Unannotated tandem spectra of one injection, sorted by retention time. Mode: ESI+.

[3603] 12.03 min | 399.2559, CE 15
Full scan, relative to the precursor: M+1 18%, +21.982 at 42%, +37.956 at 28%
top:
83.0768, 143.0068, 199.0694, 202.9393, 283.2611, 312.3020, 325.2281
high:
121.0578, 168.9890, 233.1887, 247.1441, 259.1471, 276.0533, 283.2677, 299.1672, 305.1207, 311.7693, 382.2807

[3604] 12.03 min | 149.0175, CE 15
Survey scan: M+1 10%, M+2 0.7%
top:
65.0296, 93.0255
high:
105.0290, 149.0178

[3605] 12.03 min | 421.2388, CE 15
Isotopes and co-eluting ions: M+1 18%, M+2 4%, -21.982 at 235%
top:
421.2393
mid:
140.9781, 146.9744, 181.1277, 203.0337, 293.1221, 321.1395, 321.1492, 322.1508, 349.2554
low:
113.8631, 128.0004, 141.0830, 217.1486, 253.0568, 337.0133, 339.1967, 405.2085

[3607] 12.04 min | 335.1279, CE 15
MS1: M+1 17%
top:
335.1285
mid:
59.9043, 70.0084, 74.9048, 81.0731, 83.8843, 86.0699, 115.8661, 131.0797, 147.1141, 168.9203, 185.8936, 212.8392, 244.2455, 273.1047, 279.1206, 281.1392, 302.1229

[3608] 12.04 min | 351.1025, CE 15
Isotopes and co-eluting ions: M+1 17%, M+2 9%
top:
116.0426, 178.1248, 179.0116, 207.8964, 208.8214, 254.8647, 276.1691, 286.0446, 310.0049, 314.3867, 333.9356, 334.2591
high:
167.0139, 182.9778, 221.0401, 322.4019, 322.9477, 325.3624

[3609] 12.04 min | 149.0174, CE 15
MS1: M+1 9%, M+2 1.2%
top:
65.0313, 107.0642, 121.0158, 121.0229, 122.0269, 133.0686, 149.0193
high:
112.0772, 139.9308

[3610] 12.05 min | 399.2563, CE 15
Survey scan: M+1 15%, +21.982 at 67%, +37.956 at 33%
top:
121.0578, 142.0975, 165.0813, 166.1139, 199.0685, 255.7794, 271.1506, 312.2947, 383.2812
high:
121.0974, 185.0366, 200.9626, 228.1623, 283.2588, 299.1634, 342.2816, 362.3010, 369.1936

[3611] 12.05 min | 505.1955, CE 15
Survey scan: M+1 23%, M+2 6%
top:
505.1931
high:
383.1218, 406.4191, 441.2788, 464.0945
mid:
169.0095, 204.1327, 226.1123, 251.9884, 313.1214, 315.3051, 354.0818, 396.7405, 422.1449, 437.6562, 451.0659, 473.2834, 473.2980

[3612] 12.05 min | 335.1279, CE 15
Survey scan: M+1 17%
top:
335.1274
mid:
147.1123, 179.1481, 180.1038, 218.1202, 235.0235, 251.1274, 254.8663, 258.0393
low:
106.0670, 120.8628, 142.0719, 156.9710, 167.8460, 176.0678, 213.1598, 293.1861

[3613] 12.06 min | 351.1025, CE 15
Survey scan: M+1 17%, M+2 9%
top:
81.0645, 93.0622, 107.0767, 113.9584, 162.8744, 179.1438, 213.9649, 310.3393
high:
63.0590, 153.9926, 156.1287, 189.9935, 240.8848, 268.0354, 279.9232, 282.2810, 299.2240, 309.3204

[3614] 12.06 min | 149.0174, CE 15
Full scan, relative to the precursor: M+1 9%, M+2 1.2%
top:
65.0298, 96.0547, 121.0206, 121.9166, 149.0180

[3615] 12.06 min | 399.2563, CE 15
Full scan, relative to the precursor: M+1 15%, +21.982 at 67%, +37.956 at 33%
top:
98.9793, 141.9547, 271.1584, 311.2914
high:
121.0576, 122.0542, 153.0662, 161.9709, 165.0878, 185.0511, 215.0037, 271.1509, 277.2150, 283.2651, 283.2885, 297.2180, 322.3054, 359.9579

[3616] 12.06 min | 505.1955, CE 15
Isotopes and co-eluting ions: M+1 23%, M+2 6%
top:
505.1956
high:
245.0854, 389.2262, 423.1732, 476.3024
mid:
109.0948, 178.0018, 188.0127, 194.1977, 196.8535, 252.2691, 253.1053, 332.2281, 361.2283, 408.4629, 421.7291, 423.1607, 465.2052

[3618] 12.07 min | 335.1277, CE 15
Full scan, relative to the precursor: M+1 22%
top:
335.1265
high:
210.1468
mid:
72.9023, 100.1235, 155.1850, 156.1179, 166.1421, 168.0826, 179.9375, 222.0907, 235.0381, 260.8318, 283.3454, 284.8374, 290.0360, 299.9195, 311.2896, 313.0326

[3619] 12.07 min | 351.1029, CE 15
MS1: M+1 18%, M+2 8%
top:
146.9925, 159.0728, 163.2005, 199.1387, 272.3144, 317.2318
high:
79.0470, 128.9762, 172.9837, 204.0644, 230.9168, 266.9972, 278.8015, 300.2571, 309.1465, 311.1423, 325.3085, 347.7616

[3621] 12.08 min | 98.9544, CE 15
top:
53.7641

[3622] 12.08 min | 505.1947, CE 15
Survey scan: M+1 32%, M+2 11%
top:
505.1956
high:
324.3393
mid:
89.0975, 176.0070, 264.9208, 280.9516, 301.9468, 313.0427, 313.1720, 355.7682, 358.8499, 387.0646, 406.1673, 409.2781, 464.0042, 476.3567, 477.0744, 488.3263

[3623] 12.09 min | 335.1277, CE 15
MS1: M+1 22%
top:
335.1270
mid:
93.0611, 97.0700, 125.9721, 140.8725, 158.9916, 160.0594, 172.8566, 193.0966, 201.1595, 235.0615, 274.1908, 279.0935, 307.1380, 318.1228

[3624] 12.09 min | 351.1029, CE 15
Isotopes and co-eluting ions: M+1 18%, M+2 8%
top:
133.9830, 183.0440, 223.0016, 267.1650, 321.1943
high:
89.0529, 133.0566, 154.0515, 177.9989, 237.1224, 311.1059, 312.2008, 314.0197

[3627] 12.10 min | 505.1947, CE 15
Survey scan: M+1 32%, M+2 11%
top:
395.4804
high:
131.0478, 131.9828, 135.0253, 177.0670, 205.1643, 262.0981, 265.0801, 271.1289, 280.2784, 280.8819, 282.2831, 304.1401, 347.1657, 383.1049, 405.0236, 464.9187, 505.1950

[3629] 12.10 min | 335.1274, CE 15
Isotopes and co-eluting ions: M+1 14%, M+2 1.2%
top:
131.0775, 148.0409, 335.1281
high:
57.0013, 147.9166, 170.8397, 177.0844, 211.0795, 218.0530, 238.1218, 242.0037, 270.8910, 278.9585, 299.1749, 307.8662, 316.0497, 320.2198, 327.3833

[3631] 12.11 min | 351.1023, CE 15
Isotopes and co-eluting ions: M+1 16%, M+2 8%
top:
164.8645, 194.0094, 254.8595
high:
72.9303, 132.0845, 207.0690, 218.1086, 219.1674, 229.8621, 333.8514
mid:
142.9828, 225.8222, 251.1386, 256.0880

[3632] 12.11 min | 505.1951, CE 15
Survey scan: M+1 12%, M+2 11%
top:
505.1976
high:
191.0790, 237.0757, 307.1538, 372.0430, 378.4656, 406.9217, 454.3996
mid:
177.8861, 286.9957, 345.0867, 357.1747, 362.1633, 403.2355, 424.1549, 475.3574, 489.0811, 490.3882

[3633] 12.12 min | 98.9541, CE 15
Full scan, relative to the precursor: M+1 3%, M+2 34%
top:
67.0592

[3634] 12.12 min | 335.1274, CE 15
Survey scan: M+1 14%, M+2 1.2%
top:
141.0333, 167.0949, 168.0450, 214.1078, 237.0604, 241.1602
high:
71.0425, 81.0616, 97.0584, 111.9773, 132.9910, 145.0964, 180.8681, 201.1880, 224.1167, 242.8526, 268.2580, 293.1225

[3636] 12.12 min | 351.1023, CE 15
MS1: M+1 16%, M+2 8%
top:
83.0422, 132.0524, 164.8687, 170.0524, 175.1428, 215.0147, 266.9951, 272.8797, 323.1481, 325.1451
high:
119.0794, 120.8781, 191.0120, 206.0943, 296.1265, 297.1330, 310.0577

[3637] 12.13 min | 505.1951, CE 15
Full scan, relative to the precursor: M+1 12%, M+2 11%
top:
161.0051, 164.9810, 249.7991, 358.8362, 390.3026, 393.2773, 412.1142
high:
102.0538, 109.0408, 237.1229, 334.0194, 377.8306, 413.2242, 416.3938, 451.3227, 480.7430, 487.2833

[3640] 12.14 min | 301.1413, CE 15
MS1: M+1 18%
top:
117.8941, 193.0389, 197.8054, 220.8613, 256.9031, 283.0789, 301.1409
high:
55.9499, 94.8828, 113.0142, 138.9309, 157.0244, 199.8174, 221.0851, 224.0212, 245.1901, 287.9333, 290.1447

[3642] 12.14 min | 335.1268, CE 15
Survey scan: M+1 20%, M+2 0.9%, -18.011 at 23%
top:
122.9827, 156.2029, 335.1277
high:
70.0914, 102.8524, 131.9721, 160.9644, 181.8654, 182.0697, 185.8730, 191.8532, 197.0897, 209.0790, 253.0459
mid:
135.1644, 155.0646, 156.0848, 162.8604

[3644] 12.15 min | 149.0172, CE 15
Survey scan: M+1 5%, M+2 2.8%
top:
107.0551, 121.0232, 130.8396
high:
111.0725

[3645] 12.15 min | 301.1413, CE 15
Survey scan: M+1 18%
top:
301.1442
high:
119.9925, 158.1508, 171.8625, 239.0864, 239.0933, 255.2115, 258.1546, 273.0304, 273.0536
mid:
115.8590, 117.9529, 165.0677, 172.8568, 220.0392, 265.9926, 266.0228, 287.2219

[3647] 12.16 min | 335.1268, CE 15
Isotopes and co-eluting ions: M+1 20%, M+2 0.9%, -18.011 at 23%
top:
92.0434, 131.9050, 220.0852, 288.1983
high:
137.1258, 164.8573, 175.0658, 195.0044, 215.0845, 222.0139, 230.0369, 264.8992, 276.1268, 297.1861, 303.3090, 335.1313
mid:
169.0151

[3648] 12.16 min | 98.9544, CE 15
top:
50.0455

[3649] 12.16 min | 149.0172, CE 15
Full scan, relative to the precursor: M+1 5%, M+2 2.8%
top:
149.0174
high:
65.0318, 77.0312, 94.0284
mid:
108.0628

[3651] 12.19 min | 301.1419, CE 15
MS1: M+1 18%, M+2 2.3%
top:
105.0653, 117.0620, 127.0782, 232.0588, 274.1686, 301.1393
high:
93.9352, 123.0772, 141.9803, 166.7907, 172.8551, 187.1058, 195.8888, 202.9917, 270.6974, 272.1144, 272.9818, 285.3451

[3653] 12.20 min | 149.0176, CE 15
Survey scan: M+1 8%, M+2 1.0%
top:
66.0347, 108.0752, 109.0451, 121.0212, 124.0789, 133.0087, 149.0192
high:
78.0251, 107.0552, 117.0501, 124.8667

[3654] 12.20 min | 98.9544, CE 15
top:
59.9746

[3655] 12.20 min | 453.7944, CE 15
top:
123.8356, 177.0583, 195.1459, 199.1624, 219.9415, 221.2238, 230.8646, 231.1007, 241.1516, 242.1346, 242.1413, 255.1666, 273.0561, 346.1233, 361.3530, 425.2626
high:
119.9481, 239.1339

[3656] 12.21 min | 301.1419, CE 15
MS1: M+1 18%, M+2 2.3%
top:
126.0981, 128.8653, 163.9828, 172.8525
high:
114.8684, 148.9613, 166.0681, 168.8678, 195.0729, 201.0422, 228.0310, 239.0492, 244.0444, 244.0705, 245.0813, 260.0975, 269.1118, 274.7863

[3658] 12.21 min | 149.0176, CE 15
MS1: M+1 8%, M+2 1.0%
top:
65.0868, 93.0278, 121.0210, 149.0193
high:
85.0912, 110.0717, 112.0813, 149.0141
mid:
110.0770

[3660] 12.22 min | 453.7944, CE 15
top:
160.9295, 235.7470, 245.0533, 323.9542, 353.0622, 357.1697, 370.2246, 435.0184
high:
113.9927, 115.0685, 153.0918, 175.1211, 194.0179, 198.9632, 252.0808, 297.7771, 324.1077, 414.2345

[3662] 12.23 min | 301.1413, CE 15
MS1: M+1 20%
top:
296.7289, 301.1429
high:
65.9007, 87.0140, 113.9584, 128.8677, 142.8228, 145.9231, 167.1422, 173.1267, 188.1934, 191.0307, 202.0803, 208.9921, 216.0079, 245.0385, 250.8988, 275.9173

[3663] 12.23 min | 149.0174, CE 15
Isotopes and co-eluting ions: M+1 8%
top:
85.0388, 121.0230, 131.0540
high:
108.0605, 112.0799, 119.0788, 125.0860

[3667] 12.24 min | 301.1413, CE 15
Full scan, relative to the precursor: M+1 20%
top:
71.0442, 157.8664, 229.0105, 243.2080, 244.1663, 246.0662, 252.0912
high:
129.0619, 157.1068, 175.0094, 204.8106, 229.0242, 245.1346, 275.1808

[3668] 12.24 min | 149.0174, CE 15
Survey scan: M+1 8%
top:
120.0725, 121.0228, 135.0609, 149.0184
high:
97.0656, 110.0647

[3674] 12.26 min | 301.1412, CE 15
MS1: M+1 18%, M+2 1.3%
top:
112.9833, 161.0789, 287.0813
high:
66.0472, 95.9602, 141.0623, 146.0378, 153.8598, 165.0654, 172.8663, 184.0301, 187.0370, 191.1425, 195.0194, 203.0814, 220.2756, 229.1412, 275.7090

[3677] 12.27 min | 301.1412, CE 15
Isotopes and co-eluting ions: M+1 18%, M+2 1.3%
top:
133.0968, 163.0018, 179.0313, 184.8583, 197.1119, 215.1301, 245.0795, 256.1085, 258.1693, 301.1373
high:
142.0665, 172.0262, 178.8734, 216.9922, 222.0533, 244.0361, 245.0958, 284.1394

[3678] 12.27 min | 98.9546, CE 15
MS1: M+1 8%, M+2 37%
top:
58.9212, 91.4841

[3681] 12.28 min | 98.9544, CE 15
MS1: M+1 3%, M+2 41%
top:
55.3439, 67.3456, 75.5697

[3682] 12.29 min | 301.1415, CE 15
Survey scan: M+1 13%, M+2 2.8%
top:
109.0942, 122.9760, 135.0714, 137.0988, 152.9734, 222.8595, 226.0745, 231.0317, 250.1011, 260.2350, 270.2592, 274.0549
high:
136.1246, 215.8890, 238.0404, 243.2093, 245.0230, 256.9947

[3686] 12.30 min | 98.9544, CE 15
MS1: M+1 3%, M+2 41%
top:
76.7189

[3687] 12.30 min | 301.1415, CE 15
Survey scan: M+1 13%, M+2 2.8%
top:
64.9019, 161.0491, 203.1009, 241.0780, 257.1169
high:
145.9059, 161.0378, 176.9956, 217.0306, 217.8831, 251.8346, 261.0912, 270.1330, 285.0619, 285.0921

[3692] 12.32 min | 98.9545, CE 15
top:
65.7082
mid:
78.0108

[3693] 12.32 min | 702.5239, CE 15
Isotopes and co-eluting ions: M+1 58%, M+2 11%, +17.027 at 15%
top:
227.1974
high:
702.5262
mid:
228.2015, 685.4971
low:
194.8494

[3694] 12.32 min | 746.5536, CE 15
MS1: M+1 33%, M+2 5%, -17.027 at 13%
top:
227.1998
high:
227.1940, 746.5527
mid:
121.0961, 155.0641, 220.1282, 227.0101, 228.1960, 291.9642, 583.9871, 678.9512, 679.3663, 687.4915, 729.5259, 729.5389, 732.4301
low:
131.0657, 553.1786

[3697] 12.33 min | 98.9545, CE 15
top:
66.2721

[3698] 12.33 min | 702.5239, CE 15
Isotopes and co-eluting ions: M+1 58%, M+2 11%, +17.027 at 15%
top:
227.1981
high:
702.5250
mid:
228.2025

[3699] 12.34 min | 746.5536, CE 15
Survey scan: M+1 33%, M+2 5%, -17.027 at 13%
top:
227.1982
high:
746.5519
mid:
111.0697, 193.0734, 227.8823, 228.2011, 250.1586, 251.9572, 271.2616, 295.7832, 301.2180, 578.2592, 585.5193, 625.2126, 681.7898, 729.5224, 729.5405
low:
73.0205

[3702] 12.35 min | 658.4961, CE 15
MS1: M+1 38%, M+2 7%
top:
227.1972
mid:
228.2019, 641.4722, 658.4952
low:
238.7622

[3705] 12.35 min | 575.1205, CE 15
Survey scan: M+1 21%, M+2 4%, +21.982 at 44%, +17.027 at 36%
top:
575.1183
mid:
215.0201, 231.0184, 369.0161
low:
169.0578, 217.0306, 227.0822, 327.0735, 343.0735, 350.8087, 419.1125, 421.1188, 481.0628, 481.0776, 482.0734, 501.2515, 534.6433, 564.9985

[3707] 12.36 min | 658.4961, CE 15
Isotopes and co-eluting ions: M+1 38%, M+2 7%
top:
227.1982
high:
228.2025
mid:
658.4965

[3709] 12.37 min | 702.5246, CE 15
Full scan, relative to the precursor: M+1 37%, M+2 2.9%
top:
227.1979
high:
702.5231
mid:
228.2014, 522.4479, 629.2499, 685.4960
low:
483.0686

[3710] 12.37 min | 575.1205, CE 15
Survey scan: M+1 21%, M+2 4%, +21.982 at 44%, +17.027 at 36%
top:
575.1189
mid:
215.0205, 481.0694
low:
152.0576, 169.0572, 216.0275, 251.0507, 299.0471, 310.9906, 325.0711, 343.0784, 387.0226, 388.0328, 419.1136, 420.1135, 463.0591, 464.0534, 482.0717

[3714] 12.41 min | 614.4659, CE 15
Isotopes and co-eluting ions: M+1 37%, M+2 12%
top:
227.1980
high:
228.2029
mid:
575.1146, 614.4627
low:
229.2040

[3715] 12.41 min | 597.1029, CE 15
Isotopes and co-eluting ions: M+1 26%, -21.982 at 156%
top:
597.1032
high:
227.1969
mid:
209.1043, 228.2005, 258.9574, 463.9588
low:
51.9230, 81.0632, 159.1102, 165.9633, 183.1181, 296.0379, 301.9640, 306.9600, 311.1407, 386.3069, 554.4215, 567.3785

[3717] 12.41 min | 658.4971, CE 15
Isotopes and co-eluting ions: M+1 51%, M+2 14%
top:
227.1974
high:
658.4976
mid:
228.1962, 228.2026, 641.4713
low:
219.9837, 538.9401, 575.1186

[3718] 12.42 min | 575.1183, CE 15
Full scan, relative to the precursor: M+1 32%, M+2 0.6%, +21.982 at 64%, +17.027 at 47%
top:
575.1201
mid:
327.0799
low:
168.0519, 169.0596, 170.0829, 227.0815, 228.2080, 231.0201, 248.0208, 249.0269, 249.0322, 288.8846, 311.9945, 343.0786, 405.7768, 419.1148, 481.0746, 482.0687

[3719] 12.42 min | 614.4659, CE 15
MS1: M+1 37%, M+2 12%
top:
227.1974
high:
228.2001
mid:
597.4406
low:
598.4409

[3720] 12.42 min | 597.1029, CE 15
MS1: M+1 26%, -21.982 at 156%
top:
597.1032
mid:
227.2004, 228.1989
low:
139.0702, 155.0825, 170.1213, 222.0607, 234.8196, 311.2962, 341.3092, 345.6727, 357.9683, 463.9439, 466.5056, 532.7560, 544.3909, 553.4034, 570.0066

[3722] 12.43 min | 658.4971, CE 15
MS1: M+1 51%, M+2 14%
top:
227.1974
mid:
89.0513, 217.1143, 228.1974, 268.9979, 281.2471, 289.3583, 327.0756, 340.1478, 353.2020, 369.2079, 537.4976, 576.1221, 582.9572, 641.4723, 642.4694, 643.6054, 658.4999

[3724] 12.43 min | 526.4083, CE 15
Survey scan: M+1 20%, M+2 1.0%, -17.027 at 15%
top:
227.1978
mid:
228.2020

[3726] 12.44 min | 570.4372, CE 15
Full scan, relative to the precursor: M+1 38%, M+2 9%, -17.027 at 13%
top:
227.1982
mid:
228.2021

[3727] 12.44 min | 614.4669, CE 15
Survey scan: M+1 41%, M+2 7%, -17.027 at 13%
top:
227.1988
mid:
71.0777, 228.2013, 327.2157, 504.6715, 598.4507, 614.4653
low:
313.2656, 430.4841, 603.8461

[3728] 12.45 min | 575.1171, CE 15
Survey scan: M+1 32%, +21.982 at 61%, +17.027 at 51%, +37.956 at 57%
top:
575.1198
mid:
115.0722, 202.0745, 224.1246, 227.0854, 228.0824, 243.0820, 245.0928, 266.9622, 343.0788, 352.2162, 376.2127, 420.1122, 481.0651, 482.0799, 491.2268, 563.5530
low:
139.0681

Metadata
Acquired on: Waters SYNAPT G2-S
